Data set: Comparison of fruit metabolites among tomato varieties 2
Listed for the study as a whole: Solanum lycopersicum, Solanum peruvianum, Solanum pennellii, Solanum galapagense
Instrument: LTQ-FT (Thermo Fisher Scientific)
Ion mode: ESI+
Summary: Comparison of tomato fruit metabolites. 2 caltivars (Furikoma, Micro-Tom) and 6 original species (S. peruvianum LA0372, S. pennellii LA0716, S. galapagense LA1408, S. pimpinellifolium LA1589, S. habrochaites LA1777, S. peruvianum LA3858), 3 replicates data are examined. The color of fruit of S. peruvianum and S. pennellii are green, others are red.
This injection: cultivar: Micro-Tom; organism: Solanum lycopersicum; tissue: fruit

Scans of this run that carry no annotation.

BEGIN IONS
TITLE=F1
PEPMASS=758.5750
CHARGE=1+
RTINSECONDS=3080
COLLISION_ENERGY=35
249.115 19
281.263 19
341.202 6
371.224 8
435.791 42
478.450 100
496.289 52
500.374 22
502.382 41
509.385 8
573.359 15
615.796 15
617.511 72
623.886 8
660.631 17
699.587 9
730.528 15
740.132 8
END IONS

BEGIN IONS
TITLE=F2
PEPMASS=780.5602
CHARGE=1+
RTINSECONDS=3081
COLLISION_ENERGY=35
307.711 10
421.860 12
455.379 12
500.339 19
502.172 27
518.402 16
541.954 12
548.192 38
597.226 18
600.457 18
618.170 100
637.318 13
652.171 10
721.227 49
721.928 9
722.687 14
736.738 18
763.239 11
END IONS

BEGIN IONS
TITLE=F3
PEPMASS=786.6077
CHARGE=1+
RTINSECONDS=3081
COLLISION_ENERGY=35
251.156 17
502.557 44
504.425 71
514.102 21
522.333 33
548.099 36
553.659 97
554.355 100
575.552 52
601.465 35
644.523 19
645.377 24
684.440 16
709.490 26
736.113 19
740.616 21
768.097 32
768.780 32
END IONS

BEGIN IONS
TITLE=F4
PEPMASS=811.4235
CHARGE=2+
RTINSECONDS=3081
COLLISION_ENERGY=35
666.255 15
666.941 5
680.226 50
680.971 15
722.818 15
728.132 7
736.808 100
737.453 33
788.349 16
789.027 10
793.234 4
794.080 8
995.381 4
1066.476 10
1164.480 10
1165.524 20
1166.495 6
1222.528 7
END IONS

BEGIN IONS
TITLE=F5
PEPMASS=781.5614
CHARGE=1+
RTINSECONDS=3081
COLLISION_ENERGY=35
363.338 15
500.308 46
502.310 92
503.313 54
518.466 82
519.312 53
520.769 19
548.465 74
597.431 22
598.540 59
618.392 27
619.340 29
683.515 47
721.435 100
722.580 86
729.607 30
737.492 30
763.359 45
END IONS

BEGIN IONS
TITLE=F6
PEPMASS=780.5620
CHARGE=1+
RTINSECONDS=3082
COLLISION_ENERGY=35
309.382 19
340.749 13
467.424 11
500.185 60
502.129 46
518.338 23
524.438 23
544.454 13
548.129 33
548.905 13
572.259 13
597.535 29
600.307 39
618.300 100
682.381 18
697.264 14
721.405 33
762.429 14
END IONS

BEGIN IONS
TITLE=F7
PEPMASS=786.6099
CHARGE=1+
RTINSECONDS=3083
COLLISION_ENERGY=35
504.433 36
522.464 11
524.484 13
536.800 8
546.512 8
548.050 13
553.361 91
554.069 100
554.670 27
575.408 35
601.396 52
603.492 16
643.489 14
645.675 20
674.122 12
677.235 8
707.402 12
768.497 19
END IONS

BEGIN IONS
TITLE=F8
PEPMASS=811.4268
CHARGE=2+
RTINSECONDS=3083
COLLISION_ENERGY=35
666.354 15
680.234 45
680.990 13
722.796 12
723.495 7
728.014 4
736.463 25
737.100 100
788.296 15
788.953 6
793.590 8
1065.518 3
1066.569 6
1164.507 6
1165.533 16
1166.577 4
1221.576 3
1222.483 6
END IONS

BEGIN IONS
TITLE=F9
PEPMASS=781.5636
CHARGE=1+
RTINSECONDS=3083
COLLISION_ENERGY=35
500.334 53
501.388 29
502.392 55
503.269 39
518.361 35
519.313 21
520.513 30
521.464 40
575.135 30
600.263 22
618.201 41
619.488 40
640.904 44
721.119 51
722.310 100
760.012 54
761.181 22
763.338 25
END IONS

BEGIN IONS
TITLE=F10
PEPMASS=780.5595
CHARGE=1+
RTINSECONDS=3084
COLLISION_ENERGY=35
338.369 16
456.060 20
500.417 100
502.386 48
518.274 25
520.526 29
548.201 44
548.897 56
553.296 17
597.545 47
603.471 17
618.352 59
618.969 21
668.240 16
682.535 17
694.843 30
721.495 22
744.335 35
END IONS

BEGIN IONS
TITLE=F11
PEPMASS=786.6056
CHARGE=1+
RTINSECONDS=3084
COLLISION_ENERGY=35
504.310 48
506.393 5
522.447 8
524.390 15
553.541 100
575.488 26
601.600 11
603.529 13
609.398 6
626.630 7
645.338 17
688.741 4
729.900 5
739.716 9
740.627 9
744.518 8
751.426 14
768.548 11
END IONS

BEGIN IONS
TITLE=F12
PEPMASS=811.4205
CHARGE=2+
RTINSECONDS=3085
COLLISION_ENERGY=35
666.140 11
680.227 44
680.992 13
722.800 10
723.612 4
736.914 100
737.888 6
788.280 12
789.040 6
793.633 5
802.234 4
995.454 4
1065.489 4
1066.475 7
1164.430 6
1165.471 16
1166.508 6
1222.575 7
END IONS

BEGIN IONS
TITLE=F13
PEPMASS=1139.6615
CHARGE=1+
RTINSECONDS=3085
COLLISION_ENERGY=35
1010.543 4
1053.575 3
1081.538 100
1082.538 3
1111.588 3
1121.578 39
END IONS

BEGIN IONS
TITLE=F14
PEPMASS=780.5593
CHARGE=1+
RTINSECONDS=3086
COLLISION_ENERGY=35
309.358 12
484.012 19
500.392 74
502.349 91
518.422 29
520.479 14
548.447 100
549.185 28
575.522 14
597.471 16
600.437 20
618.202 79
620.493 27
664.629 19
668.446 14
682.453 13
721.266 53
762.230 13
END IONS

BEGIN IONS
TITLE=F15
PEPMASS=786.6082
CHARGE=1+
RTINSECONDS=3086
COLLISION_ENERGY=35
283.229 9
318.054 11
489.437 19
502.336 11
504.468 58
505.772 14
506.401 10
522.028 11
524.523 9
553.482 81
554.206 100
555.083 22
575.278 91
601.357 21
645.594 30
658.400 24
767.936 28
768.704 62
END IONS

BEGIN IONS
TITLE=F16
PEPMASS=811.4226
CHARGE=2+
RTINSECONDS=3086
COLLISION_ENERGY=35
666.334 16
680.247 55
680.987 16
722.987 16
728.440 6
736.735 100
737.470 30
788.351 15
789.019 9
793.341 5
793.965 8
802.119 5
1066.369 8
1164.544 10
1165.535 19
1166.597 6
1221.520 5
1222.475 8
END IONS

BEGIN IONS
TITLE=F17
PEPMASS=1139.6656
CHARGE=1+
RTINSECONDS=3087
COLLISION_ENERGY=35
1010.493 4
1053.581 3
1081.567 100
1082.556 4
1111.545 3
1121.580 40
END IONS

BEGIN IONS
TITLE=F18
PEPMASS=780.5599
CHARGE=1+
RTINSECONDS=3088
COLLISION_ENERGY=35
309.292 14
362.166 10
425.136 10
500.392 61
502.348 65
503.867 16
518.333 92
520.292 44
548.297 82
549.294 21
572.377 18
597.684 33
600.364 13
618.372 100
697.412 9
721.347 94
736.660 15
762.529 11
END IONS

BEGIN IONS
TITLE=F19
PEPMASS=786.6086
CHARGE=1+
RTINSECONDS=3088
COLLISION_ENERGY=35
442.988 7
502.311 19
504.420 12
506.605 7
522.304 20
524.325 5
534.600 7
553.597 100
558.627 12
575.512 19
601.426 21
645.561 7
657.302 6
658.257 6
679.993 5
690.374 9
740.610 4
768.421 12
END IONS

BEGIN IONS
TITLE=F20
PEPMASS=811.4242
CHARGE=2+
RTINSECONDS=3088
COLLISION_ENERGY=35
666.261 15
666.966 5
680.256 59
681.033 13
722.834 16
723.542 5
728.126 9
736.771 100
737.472 41
788.489 30
793.638 13
802.034 5
1066.497 11
1164.528 9
1165.530 24
1166.503 8
1222.543 8
1359.574 5
END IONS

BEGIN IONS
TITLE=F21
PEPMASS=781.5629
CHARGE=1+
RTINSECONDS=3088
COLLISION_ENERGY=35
310.372 20
500.392 72
502.491 34
503.594 53
504.655 54
518.452 56
519.375 45
549.067 29
553.325 44
572.361 27
597.471 38
598.303 42
601.243 25
619.261 62
720.253 24
721.421 70
722.355 100
763.066 70
END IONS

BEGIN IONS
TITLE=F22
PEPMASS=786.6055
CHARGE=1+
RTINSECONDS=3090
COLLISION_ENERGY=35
284.329 6
349.386 15
489.774 20
502.374 20
504.444 38
516.143 9
522.394 37
524.511 11
525.370 7
553.849 100
575.460 25
601.417 14
603.537 6
644.633 8
736.393 9
740.417 6
757.804 13
768.505 19
END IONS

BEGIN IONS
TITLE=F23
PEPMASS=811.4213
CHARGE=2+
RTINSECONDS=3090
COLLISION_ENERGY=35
666.203 10
666.894 5
680.246 40
681.026 15
722.745 11
723.497 5
728.110 6
736.923 100
737.823 6
788.279 13
789.073 5
793.761 8
802.040 4
1066.434 8
1164.485 6
1165.557 15
1166.543 5
1222.478 7
END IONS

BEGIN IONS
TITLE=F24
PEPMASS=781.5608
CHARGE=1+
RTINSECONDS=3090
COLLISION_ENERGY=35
332.967 19
463.566 20
500.349 25
501.399 35
502.555 95
518.229 60
519.321 23
548.903 24
549.542 22
553.714 36
566.568 19
619.402 86
683.489 29
698.429 26
721.461 100
722.461 30
754.260 36
763.429 40
END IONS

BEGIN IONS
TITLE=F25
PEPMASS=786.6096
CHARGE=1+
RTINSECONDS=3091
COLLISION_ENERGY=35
489.598 26
502.332 11
504.386 32
505.821 8
506.521 7
522.463 9
530.048 4
547.653 12
553.869 100
575.409 14
601.310 10
601.928 6
611.124 17
627.412 4
696.692 12
740.292 8
744.199 5
768.386 13
END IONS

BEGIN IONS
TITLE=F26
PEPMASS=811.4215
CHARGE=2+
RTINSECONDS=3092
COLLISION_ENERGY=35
666.475 10
680.397 53
681.413 3
723.000 15
728.124 7
736.472 20
737.085 100
788.488 22
793.221 4
794.076 7
802.011 4
994.455 3
1065.510 4
1066.425 5
1164.508 9
1165.471 16
1166.480 4
1222.572 6
END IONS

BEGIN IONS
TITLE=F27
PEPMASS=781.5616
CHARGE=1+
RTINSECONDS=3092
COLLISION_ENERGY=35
500.314 31
502.478 60
503.397 26
519.247 45
521.339 21
525.447 19
548.244 48
549.088 16
598.520 60
601.412 47
619.417 22
667.175 17
707.932 25
721.404 38
722.555 100
761.657 23
763.397 85
771.782 32
END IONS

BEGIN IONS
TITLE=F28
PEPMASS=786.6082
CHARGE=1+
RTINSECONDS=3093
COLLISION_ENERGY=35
362.340 10
376.185 6
489.687 25
504.272 22
522.248 12
524.280 9
553.949 100
575.450 24
601.445 11
621.391 11
623.591 8
627.407 6
644.366 26
645.434 56
717.386 8
740.867 10
767.896 8
768.580 8
END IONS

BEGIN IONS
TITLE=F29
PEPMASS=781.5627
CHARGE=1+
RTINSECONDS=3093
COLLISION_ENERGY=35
500.359 45
501.465 11
502.446 28
512.231 9
518.289 23
519.532 45
520.294 21
549.226 17
597.554 17
619.495 18
641.426 12
683.445 24
698.584 15
721.278 100
722.255 82
738.662 13
763.031 25
763.828 13
END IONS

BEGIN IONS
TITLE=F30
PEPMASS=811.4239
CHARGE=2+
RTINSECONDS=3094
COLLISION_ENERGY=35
666.365 10
667.056 4
680.262 45
681.005 16
722.796 10
728.285 5
736.799 100
737.524 26
788.491 21
793.157 4
802.124 7
1065.429 4
1066.442 6
1164.674 8
1165.578 18
1166.495 6
1221.482 4
1222.560 8
END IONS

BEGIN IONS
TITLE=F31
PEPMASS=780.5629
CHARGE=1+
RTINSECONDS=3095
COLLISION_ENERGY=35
425.969 13
500.506 100
502.535 45
518.239 19
520.303 33
524.224 14
548.142 49
554.149 18
562.436 13
572.418 31
597.484 25
618.206 36
641.174 15
698.383 35
721.321 74
730.203 15
763.527 19
770.925 15
END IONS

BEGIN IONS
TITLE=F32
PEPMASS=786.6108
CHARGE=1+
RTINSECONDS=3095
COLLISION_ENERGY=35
349.892 7
371.348 7
489.666 23
502.445 23
503.448 9
504.355 37
522.274 15
539.312 6
553.642 100
558.520 9
575.199 18
601.621 12
645.546 12
667.432 6
738.844 7
768.263 9
770.154 7
778.107 8
END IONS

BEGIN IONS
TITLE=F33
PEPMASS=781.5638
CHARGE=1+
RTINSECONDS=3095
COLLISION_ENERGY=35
367.269 33
455.192 21
501.540 20
502.577 100
503.493 32
518.380 31
520.623 24
548.394 53
549.267 50
598.615 26
619.370 73
637.701 62
683.947 39
721.361 48
722.417 86
738.398 18
759.899 28
761.196 26
END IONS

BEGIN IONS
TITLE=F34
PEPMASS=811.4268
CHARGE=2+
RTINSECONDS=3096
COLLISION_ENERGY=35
666.232 11
667.007 4
680.192 35
680.921 14
722.791 9
723.584 5
728.130 7
736.909 100
737.911 4
788.496 22
793.672 9
802.226 3
1065.588 3
1066.482 6
1164.480 7
1165.490 15
1166.457 6
1222.559 7
END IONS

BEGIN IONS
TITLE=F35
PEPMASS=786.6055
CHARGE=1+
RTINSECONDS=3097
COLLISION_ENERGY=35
306.716 4
350.158 5
489.830 25
490.452 6
502.283 4
504.480 20
519.698 4
522.568 4
548.411 12
553.715 100
554.609 4
575.425 11
601.470 11
645.511 6
657.441 4
688.534 5
736.937 5
767.988 15
END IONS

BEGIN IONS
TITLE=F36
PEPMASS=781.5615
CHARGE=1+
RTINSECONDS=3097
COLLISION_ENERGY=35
312.206 26
380.073 20
501.548 22
502.327 37
503.349 65
518.404 54
519.382 35
521.448 23
548.685 34
553.454 100
598.447 36
653.706 18
683.458 39
721.646 21
722.429 99
735.551 17
758.085 23
763.296 35
END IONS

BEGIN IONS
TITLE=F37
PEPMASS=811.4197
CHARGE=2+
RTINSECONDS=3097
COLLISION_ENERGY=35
665.825 4
666.548 16
680.383 70
681.363 5
722.885 12
728.592 4
736.789 100
737.540 37
788.471 21
794.067 11
802.217 7
995.496 5
1065.378 6
1066.374 9
1164.442 9
1165.526 16
1166.438 7
1222.542 10
END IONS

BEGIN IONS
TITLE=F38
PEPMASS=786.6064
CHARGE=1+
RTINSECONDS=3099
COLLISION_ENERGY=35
306.666 5
319.336 5
350.248 5
489.489 53
502.430 6
504.335 16
522.396 10
553.714 100
554.717 21
575.170 7
601.571 8
644.377 9
645.535 7
646.728 6
739.711 8
740.544 5
743.285 5
768.514 9
END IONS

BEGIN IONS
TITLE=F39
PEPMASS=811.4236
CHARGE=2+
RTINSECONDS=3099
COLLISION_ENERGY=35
666.227 13
667.002 3
680.397 47
723.024 16
728.062 7
736.936 100
737.900 3
788.291 13
788.973 6
793.261 3
794.005 7
802.074 3
1065.390 3
1066.532 6
1164.548 7
1165.520 14
1166.548 6
1222.521 7
END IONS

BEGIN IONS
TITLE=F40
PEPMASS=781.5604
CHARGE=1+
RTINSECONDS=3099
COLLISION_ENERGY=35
462.334 19
478.527 11
500.310 24
501.488 24
502.334 45
503.219 23
504.550 12
518.118 11
519.596 22
601.377 19
619.456 40
640.307 10
653.872 17
683.574 22
699.475 11
722.330 100
763.711 13
765.738 18
END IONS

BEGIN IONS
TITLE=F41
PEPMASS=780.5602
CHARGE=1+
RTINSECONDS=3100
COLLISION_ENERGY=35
500.283 85
502.372 80
504.551 15
518.433 18
520.418 45
548.465 66
553.287 21
559.137 20
597.620 38
600.155 20
618.297 100
622.468 13
639.104 11
681.927 14
696.937 27
721.261 88
746.993 19
762.651 64
END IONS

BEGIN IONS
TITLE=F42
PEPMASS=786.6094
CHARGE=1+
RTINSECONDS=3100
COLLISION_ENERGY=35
478.199 7
489.514 53
504.328 12
522.373 16
524.741 3
553.530 100
554.213 38
555.125 8
558.037 3
575.315 8
601.430 8
612.971 4
624.595 3
645.515 9
668.221 5
767.503 3
768.370 5
770.382 4
END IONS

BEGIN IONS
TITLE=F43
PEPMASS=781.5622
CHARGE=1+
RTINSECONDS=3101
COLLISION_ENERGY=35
335.266 19
458.204 21
469.353 65
500.396 100
501.091 73
502.295 20
503.394 67
520.342 21
548.773 40
583.675 15
601.397 38
619.117 27
652.091 17
704.763 18
722.404 16
759.273 21
761.510 39
763.479 85
END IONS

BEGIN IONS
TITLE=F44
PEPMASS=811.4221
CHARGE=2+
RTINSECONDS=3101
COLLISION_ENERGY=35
666.248 9
680.271 38
681.001 15
722.811 8
723.458 5
728.137 6
736.936 100
737.920 5
788.300 14
788.938 11
793.688 10
794.481 3
802.030 4
1066.436 6
1164.697 6
1165.513 16
1166.486 5
1222.544 6
END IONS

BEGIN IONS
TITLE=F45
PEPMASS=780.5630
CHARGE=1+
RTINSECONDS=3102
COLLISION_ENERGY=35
491.430 30
500.430 71
505.567 20
518.498 57
520.532 38
524.187 23
548.369 31
555.556 48
572.369 20
597.433 57
600.376 21
618.457 89
697.585 25
721.242 81
726.823 19
737.102 19
762.391 100
763.914 17
END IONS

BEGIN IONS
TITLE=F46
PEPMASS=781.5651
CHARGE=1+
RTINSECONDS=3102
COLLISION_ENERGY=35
465.506 37
500.375 49
501.425 82
502.360 100
503.578 38
520.358 65
521.403 50
542.986 52
548.545 73
549.423 47
598.457 44
618.689 37
619.582 55
698.516 50
721.444 89
722.393 49
762.921 53
763.567 43
END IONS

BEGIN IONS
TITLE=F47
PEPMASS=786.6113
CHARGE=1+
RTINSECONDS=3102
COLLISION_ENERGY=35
350.297 6
489.437 100
501.706 9
504.207 21
506.399 6
522.372 13
524.703 4
553.822 86
554.504 8
575.466 20
601.312 14
611.435 5
645.452 13
736.226 8
739.597 10
740.514 8
767.766 13
768.712 11
END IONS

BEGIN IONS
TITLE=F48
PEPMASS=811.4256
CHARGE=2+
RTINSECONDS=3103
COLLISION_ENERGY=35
666.200 14
666.940 6
680.241 53
680.915 13
722.799 13
727.977 6
736.751 100
737.383 33
737.984 6
788.513 25
793.755 12
802.197 4
1065.392 5
1066.413 8
1164.479 9
1165.475 21
1166.453 7
1222.530 10
END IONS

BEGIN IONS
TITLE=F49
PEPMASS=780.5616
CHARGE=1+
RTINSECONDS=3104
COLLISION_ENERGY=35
455.018 9
500.344 100
502.445 59
518.325 40
520.289 70
548.570 72
553.441 19
597.668 14
603.614 16
618.386 22
686.151 13
701.236 9
721.419 69
737.428 16
744.424 20
752.481 11
755.587 11
762.551 37
END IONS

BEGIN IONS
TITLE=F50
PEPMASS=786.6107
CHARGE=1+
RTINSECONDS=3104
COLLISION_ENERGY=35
260.279 5
320.343 5
489.575 100
490.259 11
502.465 12
504.182 22
522.422 25
548.415 4
553.695 94
554.346 46
575.353 20
601.485 19
603.304 5
645.336 8
740.676 7
744.500 5
751.114 5
767.963 10
END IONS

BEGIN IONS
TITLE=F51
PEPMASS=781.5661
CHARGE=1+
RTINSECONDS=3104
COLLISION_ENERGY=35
472.778 30
479.373 23
501.366 63
502.374 54
503.389 49
518.337 46
519.546 21
520.201 38
548.664 100
598.229 32
695.446 27
721.404 50
722.370 68
737.443 31
740.439 23
758.223 67
761.464 38
764.423 21
END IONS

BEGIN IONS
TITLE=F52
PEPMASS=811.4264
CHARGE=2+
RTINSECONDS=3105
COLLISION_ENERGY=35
666.390 19
680.385 61
681.377 4
723.090 15
728.231 8
736.806 100
737.485 41
788.364 15
789.034 7
793.726 10
794.495 4
801.881 3
1065.536 5
1066.472 6
1164.642 9
1165.553 18
1166.565 6
1222.629 9
END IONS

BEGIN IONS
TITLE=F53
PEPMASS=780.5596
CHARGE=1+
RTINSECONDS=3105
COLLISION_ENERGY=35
483.330 15
489.342 22
500.279 100
502.610 55
518.325 88
520.075 37
521.512 18
545.125 28
553.258 44
597.492 17
618.241 49
630.485 16
639.916 29
680.600 19
682.494 33
721.645 71
722.683 21
735.555 28
END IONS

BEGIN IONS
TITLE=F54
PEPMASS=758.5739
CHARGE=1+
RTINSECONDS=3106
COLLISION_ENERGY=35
281.074 15
336.885 21
369.369 8
478.328 47
496.430 22
502.341 49
520.270 9
573.449 12
575.313 11
602.827 13
617.488 100
647.395 11
660.633 9
664.979 13
683.366 16
722.782 8
733.229 16
740.396 18
END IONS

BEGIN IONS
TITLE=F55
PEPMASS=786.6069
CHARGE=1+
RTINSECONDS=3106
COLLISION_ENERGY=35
349.899 16
489.562 68
490.527 17
502.876 14
504.498 12
506.795 8
553.594 100
554.576 12
572.189 10
575.512 16
601.316 21
644.377 19
645.579 10
657.505 10
705.883 10
739.738 9
740.636 20
767.605 12
END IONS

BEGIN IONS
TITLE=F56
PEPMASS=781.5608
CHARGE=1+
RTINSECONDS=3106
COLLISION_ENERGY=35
500.324 94
501.325 49
502.495 89
503.286 38
518.359 71
520.337 60
521.298 79
548.849 96
559.686 73
597.918 35
614.164 35
683.508 100
697.323 40
698.525 43
706.719 45
707.903 48
721.361 44
722.637 65
END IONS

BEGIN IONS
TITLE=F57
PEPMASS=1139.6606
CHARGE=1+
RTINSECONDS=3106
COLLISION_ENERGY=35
1010.628 5
1053.562 3
1081.521 100
1082.758 3
1111.594 2
1121.622 39
END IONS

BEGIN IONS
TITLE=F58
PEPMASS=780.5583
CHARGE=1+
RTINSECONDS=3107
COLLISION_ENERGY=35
349.326 32
455.652 18
490.546 22
500.372 100
502.406 86
518.268 52
531.378 15
548.956 12
559.589 16
597.303 79
603.597 33
684.845 16
697.338 25
721.287 81
723.582 15
735.995 30
739.724 33
763.404 11
END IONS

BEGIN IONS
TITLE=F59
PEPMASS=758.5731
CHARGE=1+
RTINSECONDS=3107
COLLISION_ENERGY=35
281.094 8
452.899 11
478.433 26
489.027 8
496.183 47
502.404 39
503.284 17
573.515 22
575.486 18
584.548 15
616.322 19
617.532 100
682.338 8
707.438 10
721.397 8
734.932 14
737.525 26
740.484 27
END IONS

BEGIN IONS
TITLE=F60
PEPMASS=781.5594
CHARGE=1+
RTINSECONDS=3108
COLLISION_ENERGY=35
309.196 11
425.175 12
455.070 10
500.400 21
501.312 25
502.346 38
503.446 21
518.349 18
519.815 22
548.838 100
553.436 20
619.416 25
671.470 12
676.484 9
721.483 14
722.312 46
762.946 10
764.193 19
END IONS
